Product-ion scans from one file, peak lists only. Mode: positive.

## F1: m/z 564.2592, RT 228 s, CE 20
104.0113	3
114.0662	5
148.1889	5
219.9984	5
221.0920	7
275.9928	5
320.3369	5
345.9801	6
358.6880	30
359.1895	5
385.1609	5
395.1235	5
412.1457	6
451.0188	5
564.2574	100

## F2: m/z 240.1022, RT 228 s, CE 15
160.0760	1
197.9851	2
240.1021	100

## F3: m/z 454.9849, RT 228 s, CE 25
224.0007	8
274.0164	3
285.9470	5
303.9574	12
331.0379	100
349.0485	11
375.0273	10

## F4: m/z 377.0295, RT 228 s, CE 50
56.9649	15
83.9758	39
101.9864	20
119.9969	10
124.9911	7
143.0017	13
152.0020	8
152.9860	8
155.0017	3
161.0122	7
164.0020	4
170.0126	4
170.9966	8
182.0125	100
200.0231	75
218.0337	4
226.0022	10
244.0130	5

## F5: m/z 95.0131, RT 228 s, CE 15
67.0182	1
95.0131	100

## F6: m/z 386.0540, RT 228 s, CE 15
71.9607	8
153.9990	13
162.0961	8
182.0124	10
194.0122	11
196.0800	11
197.9850	17
210.1123	9
212.0232	27
217.0162	9
239.9957	10
252.0325	69
256.0132	30
264.0332	9
268.0261	8
269.8242	8
270.0428	18
274.0239	21
279.8555	7
282.0427	20
283.9859	69
296.0221	100
308.0224	26
314.0325	8
324.0372	12
324.0760	25
326.0328	89
326.0548	22
336.3128	8
342.0475	11
350.0318	8
366.0509	7
368.0260	36
368.0659	91
370.9704	12
386.0508	47

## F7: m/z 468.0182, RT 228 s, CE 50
70.0649	7
142.9382	31
204.0086	19
226.8620	3
244.8723	14
248.0349	100
262.8828	6

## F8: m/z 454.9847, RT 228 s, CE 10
331.0378	11
375.0276	100
454.9846	29

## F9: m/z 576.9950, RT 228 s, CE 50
56.9639	19
136.9208	6
150.0542	41
152.9851	45
154.9313	16
170.9958	100
172.9420	61
178.2308	8
189.0064	70
190.9525	22
196.9749	8
206.0115	26
214.9857	11
224.0223	65
232.9418	6
232.9959	9
242.0328	11
250.9524	18
285.9687	6
303.9796	29
321.9903	10

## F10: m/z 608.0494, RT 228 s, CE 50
116.0016	3
134.0123	5
134.0602	12
182.0125	10
196.0343	10
200.0229	5
206.0124	7
208.0281	56
224.0004	3
226.0019	35
226.0385	21
244.0128	7
269.9744	15
287.9850	100
305.9956	22
315.0655	4
359.0549	3

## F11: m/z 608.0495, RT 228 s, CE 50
131.0934	6
134.0602	25
137.1771	5
152.0711	6
182.0124	9
194.8892	6
196.0347	32
208.0280	45
223.9989	5
226.0012	40
226.0387	18
232.1169	6
244.0127	6
269.9738	15
279.1466	6
287.9851	100
305.9956	14
335.7528	7
377.6866	6
514.8528	6
588.7103	6
593.6230	5
597.2029	7

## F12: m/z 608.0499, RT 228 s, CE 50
134.0124	4
134.0599	11
136.9244	3
182.0123	8
184.1428	3
196.0345	10
200.0231	5
208.0281	46
226.0017	25
226.0385	18
244.0133	6
250.7161	3
269.9740	17
287.9850	100
305.9956	15
333.0751	4
459.3804	3
502.3983	3

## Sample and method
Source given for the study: Homo sapiens
Study: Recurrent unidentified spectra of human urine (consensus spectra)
